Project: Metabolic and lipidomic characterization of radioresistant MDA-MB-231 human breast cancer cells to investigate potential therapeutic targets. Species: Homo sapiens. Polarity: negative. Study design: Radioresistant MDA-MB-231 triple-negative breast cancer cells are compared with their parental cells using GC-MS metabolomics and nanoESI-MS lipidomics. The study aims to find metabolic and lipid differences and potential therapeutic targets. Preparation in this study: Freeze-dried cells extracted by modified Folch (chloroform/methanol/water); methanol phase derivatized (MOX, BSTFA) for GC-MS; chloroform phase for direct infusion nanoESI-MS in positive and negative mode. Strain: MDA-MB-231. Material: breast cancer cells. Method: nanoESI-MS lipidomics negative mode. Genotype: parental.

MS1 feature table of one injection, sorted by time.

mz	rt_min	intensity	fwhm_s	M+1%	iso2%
833.6	1.85	3.7e3	5	-	-
721.6	1.85	2.3e3	6	-	-
611.1	1.85	6.1e3	15	-	-
888.6	1.85	4.5e3	3	-	-
632.5	1.85	4.3e3	2	-	-
775.7	1.85	3.8e3	8	-	-
776.6	1.85	3.0e3	7	-	-
805.3	1.85	2.6e3	1	-	-
748.2	1.85	2.4e3	2	-	-
593.7	1.85	5.8e3	1	-	-
595.8	1.85	3.6e3	2	-	-
762.8	1.85	2.3e3	3	-	-
638.2	1.85	2.2e3	5	-	-
558.4	1.85	5.1e3	4	-	-
791.4	1.85	2.9e3	5	-	-
636.9	1.85	2.2e3	7	-	-
784.1	1.86	3.6e3	7	-	-
634.1	1.86	2.3e3	15	-	-
863.6	1.86	5.5e3	4	-	-
611.3	1.86	5.1e3	4	-	-
568.3	1.86	4.8e3	1	-	-
606.8	1.86	4.0e3	4	-	-
805.5	1.86	3.6e3	6	-	-
630.3	1.86	2.4e3	8	-	-
859.7	1.86	2.2e3	2	-	-
576.1	1.86	3.7e3	3	-	-
889.6	1.86	3.6e3	5	-	-
834.6	1.86	3.4e3	6	-	-
1038.9	1.86	2.4e3	17	-	-
748.6	1.86	5.3e3	4	55	-
607.9	1.86	4.7e3	2	-	-
592.9	1.86	3.2e3	4	-	-
1039.9	1.86	2.6e3	7	-	-
626.3	1.86	2.6e3	11	-	-
624.1	1.86	2.5e3	4	-	-
778.6	1.86	2.3e3	4	-	-
511.0	1.86	5.5e3	8	-	-
557.0	1.86	4.6e3	2	-	-
618.5	1.86	2.2e3	2	-	-
567.2	1.87	5.1e3	9	-	-
